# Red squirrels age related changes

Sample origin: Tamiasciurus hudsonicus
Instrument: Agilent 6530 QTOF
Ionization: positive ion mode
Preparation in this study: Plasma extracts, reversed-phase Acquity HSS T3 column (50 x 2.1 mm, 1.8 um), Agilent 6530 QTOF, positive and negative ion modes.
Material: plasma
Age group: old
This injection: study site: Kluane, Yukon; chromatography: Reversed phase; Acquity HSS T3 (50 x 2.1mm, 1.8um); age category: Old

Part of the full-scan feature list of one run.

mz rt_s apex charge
261.220 1242 3.3e3 -
415.278 1242 3.2e3 -
300.290 1243 8.6e3 -
536.266 1243 3.2e3 -
301.287 1243 2.9e3 -
443.244 1244 2.9e3 -
289.159 1244 6.3e3 -
567.163 1245 7.2e3 1
331.195 1246 3.2e3 -
293.210 1246 7.9e3 1
311.221 1246 4.3e3 -
149.023 1248 8.5e3 -
57.071 1248 3.5e3 -
579.294 1248 3.2e3 1
184.986 1249 8.6e3 -
287.237 1249 4.9e3 1
299.203 1249 3.5e3 1
333.219 1251 3.2e3 -
567.305 1251 2.9e3 -
312.231 1251 4.4e3 -
211.110 1252 1.2e4 1
446.348 1252 1.0e4 -
555.321 1252 8.9e3 1
98.984 1252 3.6e3 -
155.047 1252 3.4e3 -
373.226 1252 1.3e4 1
601.293 1252 4.8e3 1
313.144 1253 7.7e3 1
271.241 1253 3.9e3 -
331.194 1253 3.9e3 -
385.221 1253 1.9e4 1
413.216 1253 1.3e4 1
313.146 1253 8.9e3 1
281.246 1253 7.5e3 -
447.193 1253 3.1e3 -
389.230 1254 4.2e3 1
335.219 1255 7.1e3 1
333.206 1255 7.1e3 1
237.149 1255 3.8e3 -
338.241 1255 3.6e3 -
303.230 1255 3.4e3 -
935.019 1256 1.7e4 -
291.224 1256 3.8e3 -
935.380 1256 8.8e3 -
850.435 1257 3.1e3 -
205.086 1258 1.4e4 1
149.023 1258 9.9e3 1
579.295 1258 6.3e3 1
429.302 1258 5.1e3 1
307.192 1258 4.6e3 -
541.371 1258 3.9e3 1
469.294 1259 1.7e4 1
429.299 1259 5.9e3 1
353.230 1260 5.4e3 -
381.261 1261 8.1e3 1
265.179 1261 4.9e3 -
277.215 1261 3.2e3 -
218.102 1262 3.2e3 -
301.214 1262 1.3e4 1
323.204 1263 9.3e3 1
577.343 1264 4.5e3 1
140.995 1264 3.3e3 -
475.377 1264 8.2e3 1
237.150 1264 4.5e3 -
529.350 1265 6.8e3 1
385.223 1265 9.1e3 1
345.238 1265 7.8e3 -
305.246 1265 5.4e3 -
239.165 1266 9.8e3 1
473.349 1266 2.9e3 1
531.364 1266 8.5e3 1
359.224 1266 8.0e3 -
378.243 1266 6.1e3 1
497.274 1266 4.3e3 -
403.246 1267 9.6e3 1
302.306 1267 7.6e3 1
378.241 1267 6.8e3 1
317.212 1267 5.7e3 1
372.274 1267 3.2e3 -
333.206 1267 2.9e3 -
424.343 1268 1.4e4 1
873.844 1270 1.4e4 -
874.034 1270 9.5e3 -
401.234 1271 5.7e3 1
975.040 1273 4.0e3 -
975.265 1273 3.3e3 -
301.217 1274 1.9e4 1
975.152 1274 3.6e3 -
311.224 1274 3.4e3 1
308.225 1274 3.0e3 -
333.205 1275 1.9e4 1
455.313 1275 1.4e4 1
433.333 1275 8.7e3 1
476.278 1276 1.3e4 1
454.295 1276 4.7e3 -
378.258 1276 4.3e3 1
617.368 1276 2.9e3 -
265.177 1277 1.3e4 1
337.236 1277 1.1e4 1
183.174 1277 6.4e3 1
540.365 1277 6.0e3 1
243.196 1277 4.7e3 -
297.243 1277 3.8e3 -
281.247 1277 1.3e4 1
450.358 1277 3.2e3 -
562.348 1277 2.9e3 1
721.379 1277 2.9e3 1
269.211 1278 9.5e3 1
357.204 1278 7.0e3 1
283.228 1278 5.6e3 -
299.258 1278 5.2e3 1
411.308 1279 6.9e3 1
277.215 1279 5.2e3 1
402.356 1279 3.2e3 -
545.346 1280 3.2e3 -
371.325 1281 5.2e3 -
533.273 1281 3.7e3 -
413.268 1281 1.5e4 1
253.216 1281 4.1e3 -
657.399 1283 9.0e3 1
429.267 1284 3.5e3 1
140.994 1284 3.0e3 -
468.310 1285 1.6e4 1
490.294 1285 6.3e3 1
341.209 1285 4.4e3 -
128.987 1285 3.0e3 -
492.312 1285 5.4e3 1
705.384 1285 3.5e3 1
473.356 1285 2.9e3 -
341.213 1286 3.3e3 -
293.209 1287 1.9e4 1
395.276 1287 5.1e3 1
182.984 1287 4.0e3 -
617.369 1287 3.8e3 1
271.226 1287 2.9e3 -
335.219 1287 1.5e4 1
675.407 1287 3.5e3 1
321.238 1288 4.7e3 -
379.248 1288 7.0e3 -
247.227 1288 5.0e3 1
367.247 1288 2.9e3 1
405.263 1289 7.5e3 1
507.316 1289 3.4e3 -
307.224 1289 2.9e3 -
657.398 1289 8.9e3 1
450.358 1289 3.3e3 -
343.132 1290 1.0e4 1
172.116 1290 6.2e3 -
557.381 1290 6.8e3 1
158.998 1290 4.8e3 -
126.983 1290 4.5e3 -
220.119 1290 4.2e3 -
467.314 1290 4.1e3 -
289.179 1291 1.6e4 1
373.237 1291 9.2e3 -
421.235 1291 6.9e3 -
249.185 1291 6.3e3 -
517.385 1291 3.2e3 -
172.976 1291 3.1e3 -
225.184 1291 2.8e3 -
475.305 1292 1.1e4 1
515.371 1292 1.0e4 1
307.229 1292 4.1e3 1
468.315 1292 3.3e3 -
255.232 1292 1.8e4 1
141.959 1292 1.6e4 -
323.219 1292 8.5e3 1
277.216 1292 7.2e3 -
457.369 1292 6.4e3 -
427.286 1292 4.6e3 -
237.221 1292 4.0e3 1
399.241 1293 6.0e3 -
385.347 1293 2.9e3 -
561.380 1293 1.3e4 1
299.202 1293 9.2e3 1
655.397 1293 7.6e3 1
633.415 1293 4.4e3 1
398.363 1293 3.2e3 -
772.450 1293 3.1e3 1
253.215 1294 5.3e3 1
663.426 1294 3.8e3 1
492.311 1294 3.6e3 -
633.409 1294 3.6e3 1
393.262 1294 3.5e3 -
325.237 1294 1.1e4 -
405.265 1294 7.4e3 -
294.211 1294 4.3e3 -
271.227 1294 3.0e3 -
313.236 1295 1.6e4 1
375.251 1295 4.7e3 -
635.428 1295 4.3e3 1
303.234 1295 3.1e3 -
309.233 1295 2.9e3 -
348.225 1295 7.8e3 -
433.330 1295 4.4e3 -
593.399 1296 3.8e3 1
341.207 1296 3.6e3 -
395.276 1296 4.4e3 -
331.227 1296 3.4e3 -
371.221 1296 3.3e3 1
